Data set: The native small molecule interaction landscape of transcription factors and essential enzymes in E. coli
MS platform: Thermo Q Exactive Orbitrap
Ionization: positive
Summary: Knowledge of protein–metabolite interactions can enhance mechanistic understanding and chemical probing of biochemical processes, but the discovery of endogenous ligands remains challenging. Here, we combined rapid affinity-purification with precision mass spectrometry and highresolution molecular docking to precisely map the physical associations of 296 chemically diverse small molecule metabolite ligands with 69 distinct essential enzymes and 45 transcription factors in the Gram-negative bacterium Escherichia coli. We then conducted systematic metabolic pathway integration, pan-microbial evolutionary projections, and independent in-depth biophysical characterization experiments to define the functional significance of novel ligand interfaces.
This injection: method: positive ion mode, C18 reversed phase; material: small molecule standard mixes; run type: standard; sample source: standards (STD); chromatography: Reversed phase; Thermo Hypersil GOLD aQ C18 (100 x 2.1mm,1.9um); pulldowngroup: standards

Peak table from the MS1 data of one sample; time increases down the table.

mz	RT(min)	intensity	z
285.279	6.32	3.3e4	-
343.284	6.34	5.4e4	-
335.220	6.34	3.1e4	-
445.243	6.34	2.8e4	-
369.336	6.35	4.9e4	-
481.277	6.37	5.3e4	-
481.425	6.37	4.1e4	-
241.038	6.37	3.1e4	-
218.868	6.37	2.8e4	-
367.282	6.39	9.7e4	-
568.192	6.39	9.3e4	-
298.081	6.39	5.7e4	-
519.139	6.39	5.6e4	-
476.322	6.39	5.1e4	-
483.134	6.41	1.9e5	1
384.347	6.41	1.5e5	-
281.051	6.41	1.4e5	-
374.363	6.41	8.3e4	-
321.315	6.41	7.7e4	-
239.095	6.41	5.9e4	-
297.046	6.41	4.9e4	-
355.331	6.41	4.7e4	-
299.079	6.41	4.1e4	-
396.299	6.41	3.9e4	-
327.308	6.41	3.9e4	-
345.300	6.41	3.4e4	-
315.232	6.42	1.9e5	-
489.313	6.42	6.9e4	-
269.284	6.42	3.1e4	-
339.326	6.42	2.9e4	-
328.321	6.44	7.7e4	-
310.237	6.44	2.7e4	-
356.306	6.46	1.0e5	-
383.296	6.46	6.0e4	-
375.220	6.48	1.4e5	-
313.205	6.48	1.2e5	-
301.211	6.48	1.1e5	-
309.151	6.48	1.1e5	-
379.154	6.48	1.1e5	-
374.211	6.48	9.2e4	-
315.163	6.48	9.2e4	-
309.172	6.48	8.9e4	-
310.170	6.48	8.3e4	-
309.326	6.48	5.6e4	-
365.304	6.48	4.0e4	-
377.268	6.48	4.0e4	-
228.196	6.48	3.6e4	-
327.182	6.49	9.4e4	-
389.181	6.49	8.9e4	-
453.338	6.49	8.9e4	-
702.214	6.49	8.4e4	1
439.321	6.49	7.7e4	-
341.198	6.49	6.9e4	-
347.188	6.49	6.2e4	-
365.267	6.49	5.0e4	-
328.180	6.49	4.7e4	-
177.127	6.49	3.2e4	-
341.323	6.49	3.2e4	-
409.311	6.51	1.4e5	1
328.292	6.51	7.0e4	-
314.342	6.51	6.4e4	-
455.335	6.51	4.7e4	-
160.990	6.51	3.7e4	-
295.115	6.51	3.4e4	-
417.371	6.53	4.9e4	-
443.299	6.53	3.5e4	-
395.388	6.55	1.8e5	1
447.381	6.55	8.9e4	-
431.262	6.55	4.4e4	-
377.304	6.55	3.3e4	-
357.318	6.56	1.3e5	1
451.327	6.56	1.2e5	1
477.392	6.56	7.4e4	-
467.354	6.56	6.7e4	-
323.293	6.56	4.5e4	-
337.182	6.58	1.4e5	-
445.278	6.58	7.4e4	-
355.192	6.58	5.8e4	-
441.339	6.58	4.2e4	-
660.309	6.58	3.8e4	-
335.219	6.58	3.7e4	-
363.308	6.60	1.6e5	1
293.283	6.60	5.3e4	-
423.296	6.60	4.9e4	-
393.318	6.60	4.0e4	-
421.309	6.61	1.8e5	-
443.268	6.61	1.8e5	-
249.258	6.61	1.8e5	-
425.305	6.61	1.7e5	1
448.343	6.61	1.5e5	-
401.342	6.61	1.5e5	-
451.301	6.61	1.5e5	-
773.588	6.61	1.4e5	-
717.600	6.61	1.3e5	1
669.474	6.61	1.2e5	-
747.592	6.61	1.1e5	-
427.290	6.61	1.1e5	-
739.606	6.61	1.0e5	-
416.353	6.61	1.0e5	-
472.248	6.61	9.2e4	-
415.258	6.61	9.1e4	-
711.647	6.61	8.7e4	-
395.277	6.61	8.0e4	-
726.660	6.61	7.9e4	-
390.358	6.61	7.8e4	-
453.299	6.61	6.7e4	-
446.346	6.61	5.9e4	-
321.278	6.61	5.0e4	-
415.357	6.61	4.7e4	-
463.415	6.61	4.1e4	-
201.073	6.61	3.9e4	-
674.287	6.63	1.6e5	1
457.243	6.63	1.3e5	-
740.675	6.63	1.2e5	-
451.209	6.63	1.1e5	-
379.282	6.63	1.1e5	-
298.310	6.63	1.0e5	-
399.327	6.63	1.0e5	-
458.245	6.63	8.1e4	-
486.264	6.63	7.3e4	-
481.222	6.63	7.0e4	-
450.305	6.63	5.2e4	-
443.227	6.63	4.4e4	-
207.174	6.63	3.9e4	-
357.208	6.63	3.6e4	-
692.522	6.63	3.3e4	-
465.430	6.65	8.3e4	-
440.322	6.65	7.3e4	-
397.271	6.65	5.7e4	-
418.174	6.66	1.1e5	-
431.337	6.66	6.8e4	-
443.354	6.66	6.2e4	-
215.089	6.66	4.1e4	-
219.138	6.66	4.0e4	-
457.370	6.66	3.7e4	-
238.083	6.66	3.6e4	-
205.122	6.66	3.4e4	-
668.465	6.66	3.4e4	-
225.111	6.66	3.2e4	-
456.347	6.68	1.9e5	-
437.312	6.68	1.2e5	-
158.964	6.68	5.9e4	-
464.373	6.70	1.6e5	1
261.148	6.70	1.5e5	-
518.233	6.70	1.3e5	1
532.212	6.70	1.3e5	-
353.285	6.70	1.2e5	-
362.926	6.70	1.0e5	-
329.342	6.70	6.6e4	-
423.130	6.70	6.1e4	-
397.291	6.70	5.8e4	-
311.147	6.70	3.8e4	-
502.304	6.70	3.5e4	-
265.105	6.70	3.1e4	-
642.210	6.71	7.9e4	-
295.263	6.71	3.9e4	-
259.190	6.73	1.4e5	-
414.347	6.73	6.8e4	-
409.292	6.73	6.1e4	-
235.206	6.73	3.5e4	-
351.288	6.73	3.0e4	-
445.120	6.75	1.8e5	1
373.097	6.75	6.9e4	-
429.088	6.75	5.0e4	-
357.066	6.75	4.2e4	-
513.419	6.75	3.4e4	-
339.199	6.75	3.2e4	-
183.138	6.75	2.9e4	-
549.238	6.76	1.9e5	-
337.309	6.76	3.9e4	-
291.194	6.76	3.0e4	-
407.313	6.78	6.5e4	-
339.325	6.78	5.2e4	-
271.319	6.78	5.0e4	-
354.327	6.78	4.7e4	-
428.393	6.78	4.7e4	-
317.196	6.78	4.1e4	-
233.154	6.78	4.0e4	-
245.099	6.78	3.6e4	-
225.221	6.78	3.6e4	-
270.279	6.78	3.5e4	-
511.295	6.80	1.0e5	-
417.321	6.80	8.1e4	-
455.355	6.80	7.1e4	-
693.454	6.80	7.0e4	-
295.152	6.80	4.0e4	-
196.957	6.80	3.3e4	-
311.220	6.80	3.0e4	-
481.284	6.82	1.9e5	1
403.240	6.82	1.6e5	-
476.329	6.82	1.1e5	-
504.359	6.82	7.1e4	-
523.471	6.82	4.5e4	-
351.325	6.83	4.3e4	-
177.055	6.83	3.9e4	-
205.195	6.83	3.9e4	-
469.392	6.83	3.3e4	-
372.347	6.85	1.6e5	-
365.268	6.85	3.6e4	-
425.410	6.87	4.7e4	-
